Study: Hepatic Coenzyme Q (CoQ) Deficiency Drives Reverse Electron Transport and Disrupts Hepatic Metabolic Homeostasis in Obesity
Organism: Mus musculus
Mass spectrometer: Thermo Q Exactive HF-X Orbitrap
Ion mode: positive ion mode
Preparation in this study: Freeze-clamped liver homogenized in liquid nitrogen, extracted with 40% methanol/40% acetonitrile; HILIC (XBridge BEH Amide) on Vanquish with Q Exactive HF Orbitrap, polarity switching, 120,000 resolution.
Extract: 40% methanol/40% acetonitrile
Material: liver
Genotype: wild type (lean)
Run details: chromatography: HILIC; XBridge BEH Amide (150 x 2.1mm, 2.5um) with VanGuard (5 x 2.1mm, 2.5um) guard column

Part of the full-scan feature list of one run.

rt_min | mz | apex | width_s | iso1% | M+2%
1.12 | 228.196 | 6.9e4 | 5 | - | -
1.12 | 591.499 | 6.6e4 | 5 | - | -
1.12 | 557.457 | 6.0e4 | 5 | - | -
1.12 | 573.488 | 5.9e4 | 6 | - | -
1.12 | 710.573 | 5.9e4 | 6 | - | -
1.12 | 105.070 | 5.6e4 | 5 | - | -
1.12 | 934.735 | 5.6e4 | 6 | - | -
1.12 | 589.482 | 5.5e4 | 6 | - | -
1.12 | 95.086 | 4.9e4 | 5 | - | -
1.12 | 679.471 | 4.8e4 | 6 | - | -
1.12 | 652.552 | 4.6e4 | 5 | - | -
1.12 | 95.050 | 4.5e4 | 5 | - | -
1.12 | 706.541 | 4.4e4 | 7 | - | -
1.12 | 705.487 | 3.5e4 | 5 | - | -
1.12 | 316.002 | 3.4e4 | 10 | - | -
1.12 | 950.729 | 3.2e4 | 5 | - | -
1.12 | 968.740 | 2.4e4 | 7 | - | -
1.14 | 686.573 | 2.0e5 | 5 | 46 | -
1.14 | 617.514 | 1.9e5 | 6 | 46 | -
1.14 | 601.520 | 1.3e5 | 5 | - | -
1.14 | 369.352 | 1.3e5 | 5 | - | -
1.14 | 584.526 | 1.3e5 | 5 | 58 | -
1.14 | 936.751 | 1.1e5 | 8 | 49 | -
1.14 | 91.055 | 9.2e4 | 6 | - | -
1.14 | 657.487 | 8.3e4 | 5 | - | -
1.14 | 665.514 | 8.1e4 | 6 | 49 | -
1.14 | 952.745 | 7.0e4 | 6 | 57 | -
1.14 | 667.529 | 6.5e4 | 6 | - | -
1.14 | 226.180 | 6.1e4 | 5 | - | -
1.14 | 119.086 | 6.0e4 | 6 | - | -
1.14 | 131.086 | 5.7e4 | 11 | - | -
1.14 | 587.466 | 5.6e4 | 6 | - | -
1.14 | 920.756 | 5.1e4 | 5 | - | -
1.14 | 301.216 | 5.0e4 | 6 | - | -
1.14 | 622.541 | 4.5e4 | 5 | - | -
1.14 | 918.740 | 4.4e4 | 5 | - | -
1.14 | 677.584 | 4.3e4 | 6 | - | -
1.14 | 121.102 | 3.7e4 | 6 | - | -
1.14 | 133.101 | 3.5e4 | 5 | - | -
1.14 | 117.070 | 3.3e4 | 5 | - | -
1.14 | 726.588 | 2.7e4 | 5 | - | -
1.14 | 135.117 | 2.1e4 | 5 | - | -
1.16 | 631.471 | 9.4e4 | 5 | - | -
1.18 | 251.121 | 2.1e5 | 5 | - | -
1.18 | 109.102 | 1.7e5 | 5 | - | -
1.20 | 615.348 | 1.9e5 | 5 | - | -
1.20 | 252.079 | 1.9e5 | 12 | - | -
1.20 | 858.603 | 1.9e5 | 6 | - | -
1.22 | 240.163 | 2.1e5 | 7 | - | -
1.22 | 864.622 | 2.0e5 | 5 | - | -
1.22 | 792.590 | 1.8e5 | 8 | - | -
1.22 | 748.528 | 1.6e5 | 11 | - | -
1.22 | 818.607 | 1.1e5 | 6 | - | -
1.22 | 129.070 | 1.1e5 | 9 | - | -
1.22 | 128.062 | 1.0e5 | 6 | - | -
1.22 | 238.301 | 9.5e4 | 16 | - | -
1.22 | 844.526 | 9.2e4 | 16 | - | -
1.22 | 237.898 | 8.3e4 | 21 | - | -
1.22 | 237.192 | 7.8e4 | 16 | - | -
1.22 | 191.044 | 6.7e4 | 21 | - | -
1.24 | 151.031 | 2.1e5 | 10 | - | -
1.24 | 788.544 | 1.7e5 | 8 | - | -
1.24 | 768.590 | 1.7e5 | 10 | 55 | -
1.24 | 826.595 | 1.7e5 | 7 | - | -
1.24 | 798.564 | 1.5e5 | 6 | - | -
1.24 | 758.954 | 1.4e5 | 6 | - | -
1.24 | 854.627 | 1.1e5 | 20 | - | -
1.24 | 819.594 | 9.9e4 | 6 | - | -
1.26 | 238.234 | 2.0e5 | 16 | - | -
1.26 | 714.507 | 1.9e5 | 5 | - | -
1.26 | 240.029 | 1.8e5 | 10 | - | -
1.26 | 165.047 | 1.6e5 | 12 | - | -
1.26 | 828.611 | 1.5e5 | 14 | - | -
1.26 | 115.054 | 1.5e5 | 7 | - | -
1.26 | 767.578 | 1.0e5 | 6 | - | -
1.26 | 863.636 | 9.7e4 | 10 | - | -
1.26 | 239.009 | 9.6e4 | 16 | - | -
1.26 | 239.012 | 7.4e4 | 11 | - | -
1.26 | 206.073 | 7.2e4 | 14 | - | -
1.26 | 116.062 | 7.1e4 | 7 | - | -
1.26 | 89.039 | 6.9e4 | 8 | - | -
1.28 | 758.191 | 1.7e5 | 6 | - | -
1.28 | 167.007 | 1.2e5 | 11 | - | -
1.28 | 724.528 | 1.1e5 | 12 | - | -
1.28 | 778.046 | 7.1e4 | 9 | - | -
1.32 | 236.084 | 1.5e5 | 16 | - | -
1.32 | 876.560 | 1.4e5 | 10 | - | -
1.32 | 165.028 | 1.0e5 | 13 | - | -
1.34 | 200.997 | 2.0e5 | 19 | - | -
1.34 | 274.975 | 1.8e5 | 11 | - | -
1.34 | 856.538 | 1.7e5 | 16 | 46 | -
1.34 | 277.105 | 1.7e5 | 15 | - | -
1.34 | 336.067 | 1.4e5 | 15 | - | -
1.34 | 422.762 | 1.2e5 | 12 | - | -
1.34 | 154.005 | 1.2e5 | 16 | - | -
1.34 | 857.587 | 1.2e5 | 14 | - | -
1.34 | 596.363 | 1.1e5 | 9 | - | -
1.34 | 410.762 | 1.0e5 | 24 | - | -
1.34 | 141.010 | 8.3e4 | 15 | - | -
1.34 | 371.228 | 7.1e4 | 15 | - | -
